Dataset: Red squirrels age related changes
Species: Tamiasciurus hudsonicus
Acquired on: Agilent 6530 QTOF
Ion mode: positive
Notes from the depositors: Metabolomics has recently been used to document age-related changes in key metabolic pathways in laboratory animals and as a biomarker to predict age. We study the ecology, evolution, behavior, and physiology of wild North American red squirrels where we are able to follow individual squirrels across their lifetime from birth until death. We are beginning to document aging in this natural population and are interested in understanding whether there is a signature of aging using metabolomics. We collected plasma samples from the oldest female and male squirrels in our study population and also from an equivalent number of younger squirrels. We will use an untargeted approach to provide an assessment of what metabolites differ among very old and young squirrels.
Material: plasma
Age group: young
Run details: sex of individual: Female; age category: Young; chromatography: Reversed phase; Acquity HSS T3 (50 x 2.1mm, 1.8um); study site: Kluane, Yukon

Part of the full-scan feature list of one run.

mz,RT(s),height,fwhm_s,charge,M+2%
110.009,31,1.2e5,3,-,-
151.035,31,5.1e4,3,1,15
111.010,31,2.0e4,3,-,-
147.113,32,3.9e4,2,-,-
702.864,33,7.7e4,2,1,5
770.851,33,6.9e4,2,-,-
566.889,33,6.8e4,3,1,4
838.838,33,6.6e4,2,1,6
634.876,33,5.9e4,2,1,4
906.826,33,4.2e4,2,-,-
974.813,33,3.2e4,2,1,-
226.952,34,5.0e5,3,1,1
90.977,34,1.8e5,3,1,-
158.964,34,1.4e5,3,1,-
430.914,34,1.3e5,3,1,-
362.926,34,1.0e5,3,-,-
498.901,34,7.5e4,3,1,-
242.926,34,5.0e4,3,1,7
294.939,34,3.0e4,3,-,-
446.888,34,1.6e4,3,1,11
420.885,34,2.6e4,3,-,-
352.898,34,2.2e4,2,-,-
488.873,34,1.9e4,2,-,-
216.922,35,1.2e5,3,1,34
232.896,35,1.8e4,3,-,-
208.890,36,2.1e4,3,-,-
206.893,36,3.2e4,3,-,-
82.944,36,3.0e4,3,-,-
280.091,36,2.6e4,2,-,-
80.947,37,9.3e4,3,-,-
118.068,38,1.0e6,3,-,-
151.124,38,2.3e5,2,1,-
76.059,38,5.4e4,2,1,-
193.134,39,4.0e5,2,1,-
257.127,39,2.5e5,2,-,-
61.024,39,1.6e5,3,1,-
121.051,39,1.8e4,4,-,-
136.028,39,2.0e4,3,-,-
178.984,40,5.8e4,2,1,-
150.055,40,1.9e4,3,-,-
90.037,40,1.9e4,3,-,-
254.053,40,1.7e4,2,-,-
173.021,40,1.8e4,2,-,-
118.182,42,4.4e4,2,-,-
257.147,43,5.1e4,3,-,-
140.068,43,3.2e4,15,1,-
119.015,43,2.9e4,4,-,-
254.106,43,2.7e4,3,1,8
137.029,44,1.0e5,3,-,-
193.154,44,3.2e4,4,1,-
95.010,44,1.8e4,4,1,-
180.994,44,1.6e4,4,-,-
159.011,44,1.4e5,4,1,5
162.111,45,2.5e4,9,1,-
215.016,45,2.4e4,4,1,-
135.004,51,1.9e4,9,-,-
133.031,52,2.0e4,6,-,-
118.087,53,7.6e5,7,1,-
72.082,53,5.5e5,6,1,-
144.102,54,5.7e4,6,1,-
130.050,55,8.9e4,4,-,-
204.124,56,2.4e5,4,1,1
130.087,58,5.9e5,5,1,1
84.081,58,5.1e4,4,1,-
295.064,59,2.5e4,11,1,-
160.097,59,2.1e4,5,-,-
150.059,60,4.5e5,5,1,-
133.033,60,6.6e4,5,1,-
104.054,60,3.6e4,5,-,-
318.117,60,2.4e4,12,1,-
169.037,61,6.3e4,6,1,6
159.015,61,1.6e5,3,1,5
119.018,61,3.5e4,6,1,-
95.012,61,1.9e4,7,1,-
146.118,62,9.0e5,7,1,1
291.229,62,5.4e4,6,1,3
123.053,65,2.2e4,7,1,-
137.046,66,5.0e5,11,1,-
159.027,66,7.1e4,6,1,-
295.066,67,3.9e4,6,1,-
130.052,73,5.7e4,6,1,-
129.052,75,1.2e5,13,-,-
160.097,78,4.0e4,10,1,-
153.040,78,3.4e4,7,-,-
182.081,81,1.1e6,6,1,1
165.054,81,1.8e5,6,1,-
136.075,81,8.4e4,6,-,-
204.063,81,1.8e4,8,-,-
132.102,92,3.0e6,14,1,1
86.097,92,1.4e6,16,1,-
559.152,92,8.7e4,29,1,6
154.083,92,2.8e4,14,1,-
291.070,93,5.9e4,30,1,-
340.197,97,3.2e4,5,1,3
218.139,99,1.3e5,7,1,-
131.076,103,1.2e5,6,-,-
296.198,106,1.9e4,6,1,-
231.084,109,8.0e4,7,1,-
499.165,109,1.7e4,10,1,6
153.065,110,5.5e4,12,-,-
157.084,111,1.9e4,11,1,-
284.099,112,4.1e4,6,1,2
137.046,113,9.3e5,6,1,-
269.089,113,3.8e5,6,1,2
537.170,113,1.8e5,4,1,5
152.057,113,2.2e4,6,-,-
162.059,116,4.7e4,9,1,5
262.165,121,2.0e4,7,1,-
169.047,129,1.9e4,7,-,-
209.092,134,1.5e5,8,1,7
192.066,134,4.0e4,9,1,3
173.078,140,3.0e4,11,-,-
215.089,141,1.8e4,11,-,-
141.959,147,1.8e4,48,-,-
166.052,154,2.8e6,8,1,1
120.048,154,5.9e5,8,1,-
188.033,154,3.6e4,7,1,-
146.083,154,2.4e4,8,1,-
149.026,155,2.4e4,7,1,6
131.016,155,1.7e4,8,-,-
232.155,171,6.3e4,15,1,2
247.025,174,2.5e4,6,1,6
141.959,189,1.9e4,163,-,-
166.084,199,1.7e4,7,-,-
220.118,203,1.2e5,8,1,2
242.100,203,8.4e4,7,1,2
461.211,203,2.0e4,4,1,5
157.084,212,1.8e4,6,1,-
446.130,218,2.9e4,5,1,6
196.097,221,3.0e4,8,-,-
205.098,221,2.3e6,7,1,47
188.071,221,9.8e5,7,-,-
189.070,221,5.7e5,7,1,1
207.220,221,7.0e4,4,-,-
409.188,221,6.9e4,6,1,98
227.080,221,4.5e4,8,1,50
413.178,221,1.6e4,6,1,-
215.095,230,1.8e4,5,1,-
139.073,231,2.3e4,5,1,-
157.084,234,3.3e4,6,1,-
270.098,235,2.5e4,8,1,-
220.120,237,2.7e5,5,1,1
309.059,246,1.8e5,6,1,3
304.103,246,2.5e4,10,1,-
163.016,246,1.7e4,11,2,-
244.155,249,2.6e4,6,1,-
293.064,261,2.2e4,8,1,-
147.057,269,2.3e4,5,1,-
185.115,270,3.0e4,8,1,-
245.045,274,1.7e4,6,1,-
114.092,275,2.3e5,5,1,1
227.176,275,4.5e4,4,1,-
249.158,275,3.3e4,5,1,-
136.074,276,1.5e5,6,1,1
246.170,280,3.2e4,5,1,-
414.104,283,3.0e4,6,1,4
261.145,283,2.2e4,6,1,-
202.048,296,1.8e5,6,1,-
180.066,296,1.7e5,6,1,-
105.034,296,4.6e4,7,1,2
261.041,298,2.2e4,5,-,-
263.119,321,4.2e4,4,1,5
125.986,321,3.0e4,161,-,-
121.051,328,1.3e6,6,1,-
139.061,328,1.2e6,6,1,1
194.084,346,6.3e4,5,1,2
216.066,346,4.6e4,5,1,2
76.042,346,1.7e4,5,1,-
255.075,387,1.7e4,6,1,-
233.093,387,3.9e4,6,1,-
251.104,396,6.6e4,5,1,3
197.115,407,9.8e4,5,1,1
446.230,410,2.1e4,4,1,5
128.107,440,2.3e4,6,1,-
196.095,440,7.5e4,5,1,1
174.113,440,6.3e4,5,1,2
156.102,440,1.9e4,5,1,-
283.133,453,1.6e4,5,1,-
227.089,474,4.2e4,5,1,3
247.108,487,2.0e4,5,1,-
176.071,515,3.9e4,5,1,-
539.193,519,1.9e4,6,2,-
366.126,519,1.8e4,7,2,-
329.139,520,6.2e5,5,1,3
715.274,520,4.0e5,4,1,11
283.134,520,3.2e5,5,1,-
311.129,520,2.8e5,5,1,3
369.132,520,1.9e5,6,1,4
285.149,520,1.6e5,5,1,3
267.139,520,9.7e4,5,1,3
364.176,520,9.5e4,6,1,-
343.155,520,4.7e4,5,1,5
712.264,520,4.3e4,4,2,-
265.123,520,2.2e4,5,1,-
239.143,520,3.7e4,6,1,-
182.565,522,1.9e4,9,-,-
313.109,529,2.1e4,5,1,-
335.090,529,1.7e4,6,1,-
331.155,545,6.4e4,5,1,4
303.160,545,4.5e4,5,1,-
366.192,545,2.1e4,4,1,-
285.149,545,1.8e4,5,1,-
371.147,545,3.2e4,4,1,4
185.115,615,5.4e4,5,1,-
163.133,615,1.7e4,5,1,-
197.079,617,2.1e4,5,1,-
229.142,624,1.8e4,5,1,2
211.095,658,4.9e4,5,1,-
171.102,658,1.9e4,5,1,-
223.095,669,2.9e4,8,-,-
190.086,712,1.7e4,5,-,-
215.105,771,2.6e4,5,1,3
399.163,804,3.5e4,5,1,4
133.065,824,1.9e4,6,-,-
246.022,824,1.7e4,6,1,-
363.218,842,1.4e5,6,1,5
385.200,842,5.3e4,6,1,6
213.146,889,2.5e4,7,-,-
192.139,891,7.0e5,5,1,1
214.121,891,1.7e5,5,1,1
405.252,891,1.8e4,4,1,6
245.079,909,1.7e4,5,1,-
369.154,920,2.6e4,4,1,-
362.255,920,4.4e4,6,1,5
158.154,926,2.4e4,5,1,-
179.107,943,5.1e4,6,1,-
277.142,956,2.4e4,5,1,-
255.160,956,1.7e4,5,1,6
228.196,978,2.0e4,6,1,3
282.205,979,2.0e4,6,1,3
281.212,991,3.7e4,5,1,3
479.226,991,3.1e4,5,1,8
409.163,998,2.3e4,5,1,5
175.112,1010,4.2e4,5,1,2
141.959,1011,4.7e4,682,-,-
263.082,1018,2.2e4,6,1,-
195.102,1052,2.7e5,5,1,-
167.070,1052,3.3e4,5,1,-
386.291,1057,1.7e4,5,1,5
390.286,1058,4.3e4,5,1,-
172.170,1063,1.7e4,5,1,-
273.148,1067,1.8e4,5,1,-
291.158,1078,3.3e4,5,1,-
405.264,1078,2.5e4,5,1,5
239.163,1089,4.3e4,5,1,-
337.106,1099,4.6e4,5,1,-
239.162,1100,2.4e4,5,1,-
616.178,1106,3.2e4,5,1,10
554.247,1111,2.3e4,8,1,12
498.290,1112,7.2e4,8,1,10
538.282,1112,4.3e4,8,1,12
462.268,1112,1.6e4,10,1,10
480.279,1112,3.9e4,8,1,10
454.245,1115,8.2e4,6,1,-
459.201,1115,2.1e5,5,1,5
437.205,1115,1.8e5,6,1,5
137.060,1115,1.0e5,5,1,1
415.213,1115,1.0e5,5,1,5
313.093,1115,2.8e4,5,1,13
238.088,1115,2.8e4,6,2,-
261.185,1115,2.6e4,5,1,3
404.302,1115,1.7e4,6,1,6
432.239,1116,5.2e4,5,1,6
302.216,1116,3.4e4,5,1,7
580.371,1140,3.1e4,6,1,8
249.184,1141,8.1e4,5,1,2
209.191,1141,2.6e4,5,1,-
223.206,1141,2.1e4,5,1,-
191.180,1142,3.7e4,5,1,3
249.183,1157,7.4e4,5,1,2
191.180,1157,3.3e4,5,1,-
209.190,1157,2.3e4,5,1,-
223.206,1157,1.8e4,4,1,-
461.217,1165,4.1e5,5,1,4
439.234,1165,1.8e5,5,1,5
137.060,1165,1.7e5,5,1,1
456.261,1165,1.4e5,5,1,-
899.441,1165,7.2e4,4,1,18
239.095,1165,3.6e4,7,2,-
313.093,1165,2.9e4,5,1,-
523.186,1165,2.0e4,7,1,-
418.318,1166,2.0e5,5,1,4
263.201,1166,6.7e4,5,1,-
403.213,1166,3.1e4,5,1,6
458.213,1166,2.9e4,5,1,-
421.223,1166,2.5e4,6,1,9
493.152,1166,2.0e4,7,1,34
299.201,1168,1.8e4,5,1,5
309.207,1171,1.8e4,5,1,-
331.189,1171,2.8e4,5,1,6
445.332,1181,7.1e4,5,1,6
503.335,1181,5.2e4,5,1,6
331.189,1186,4.0e4,5,1,-
291.196,1186,1.8e4,5,1,-
235.170,1191,2.0e4,5,1,-
481.354,1202,5.6e5,5,1,6
503.336,1202,2.2e5,5,1,6
983.680,1202,1.5e5,4,1,22
565.306,1202,3.1e4,5,1,9
961.698,1202,1.9e4,4,1,23
281.173,1212,3.0e4,4,1,4
409.221,1226,2.3e4,5,1,5
421.220,1232,3.7e4,5,1,-
263.201,1232,1.9e4,5,1,-
205.195,1232,1.8e4,5,1,-
303.193,1233,2.2e4,5,1,-
373.275,1236,1.4e5,5,1,4
431.278,1236,1.2e5,5,1,5
839.565,1236,7.9e4,3,1,16
355.264,1236,7.0e4,5,1,5
817.582,1236,6.5e4,3,1,17
426.322,1236,5.5e4,4,1,8
224.125,1236,2.4e4,5,2,-
391.286,1236,1.8e4,6,1,7
391.284,1237,1.8e4,4,1,7
365.137,1238,2.5e4,7,1,-
300.290,1244,1.9e4,5,1,4
301.142,1249,1.2e5,4,1,3
279.161,1249,2.8e4,4,1,-
289.155,1252,7.7e4,5,1,-
267.173,1252,4.7e4,5,1,-
446.348,1253,2.3e4,5,1,-
335.126,1253,6.9e4,4,1,3
301.142,1258,1.5e5,4,1,2
279.161,1258,3.0e4,3,1,-
205.086,1258,1.8e4,4,1,-
239.165,1266,2.5e4,4,1,-
293.210,1274,2.8e4,5,1,-
356.281,1276,5.0e4,4,1,-
265.179,1277,1.7e4,4,1,-
402.359,1280,1.0e5,4,1,4
125.987,1283,1.1e5,488,-,-
400.342,1285,1.9e4,4,1,-
295.225,1288,2.1e4,5,1,-
269.209,1288,3.7e4,4,1,-
84.960,1289,4.2e4,200,-,-
313.235,1295,2.2e4,4,1,-
426.358,1296,2.1e4,4,-,-
468.310,1299,1.2e5,3,1,4
490.291,1299,4.2e4,3,1,6
253.632,1299,2.0e4,4,2,-
335.221,1303,5.3e4,4,-,-
295.226,1303,2.1e4,4,1,-
445.294,1304,7.2e4,4,1,7
387.289,1304,5.1e4,4,1,-
494.325,1304,2.1e4,7,1,-
867.595,1304,1.7e4,3,1,21
369.279,1304,1.7e4,4,1,-
440.338,1304,1.6e4,3,1,-
429.298,1305,5.4e4,4,1,-
184.986,1307,1.9e4,36,1,38
199.169,1307,3.4e4,3,1,-
143.960,1307,2.2e4,36,-,-
309.205,1308,2.8e5,3,1,3
111.117,1308,2.1e4,3,1,-
357.279,1309,3.4e4,4,1,-
415.283,1309,3.7e4,4,1,-
430.390,1310,2.5e5,3,1,4
380.257,1310,1.0e5,4,1,4
343.224,1310,3.4e4,3,1,-
280.158,1311,7.6e4,4,1,-
339.158,1311,5.9e4,4,1,40
239.132,1311,3.4e4,4,1,-
439.310,1311,2.8e4,3,1,8
327.151,1311,2.4e4,4,1,-
337.160,1311,2.0e4,4,1,-
296.131,1311,2.0e4,4,-,-
285.138,1311,1.8e4,4,-,-
518.324,1312,7.6e4,5,1,7
385.203,1312,1.6e5,3,1,7
363.220,1312,9.1e4,3,1,9
540.306,1312,3.2e4,5,1,-
482.324,1313,5.5e4,3,1,4
321.240,1313,2.7e4,6,-,-
319.225,1313,2.6e4,8,-,-
504.308,1313,2.3e4,3,1,-
266.640,1314,1.9e4,2,-,-
266.639,1317,1.8e4,3,2,-
431.317,1318,4.1e4,3,1,-
125.986,1318,9.5e4,5,-,-
453.298,1318,2.5e4,3,1,-
141.959,1318,1.8e4,11,-,-
357.278,1319,2.5e4,3,1,-
520.341,1321,2.0e6,4,1,6
542.324,1321,5.3e5,3,1,-
279.648,1321,1.3e5,4,2,-
539.314,1321,5.9e4,3,2,-
288.634,1321,2.7e4,4,2,-
798.980,1321,2.3e4,2,2,-
801.988,1321,2.1e4,3,2,-
548.301,1321,1.8e4,3,2,-
544.341,1322,4.7e5,4,1,6
482.326,1322,4.5e5,4,1,4
504.307,1323,1.1e5,4,1,5
478.294,1323,1.1e5,3,1,5
566.323,1323,9.5e4,4,1,-
568.338,1323,3.7e4,4,1,-
291.647,1323,3.3e4,4,2,-
260.640,1323,3.2e4,4,2,-
500.276,1323,2.4e4,4,-,-
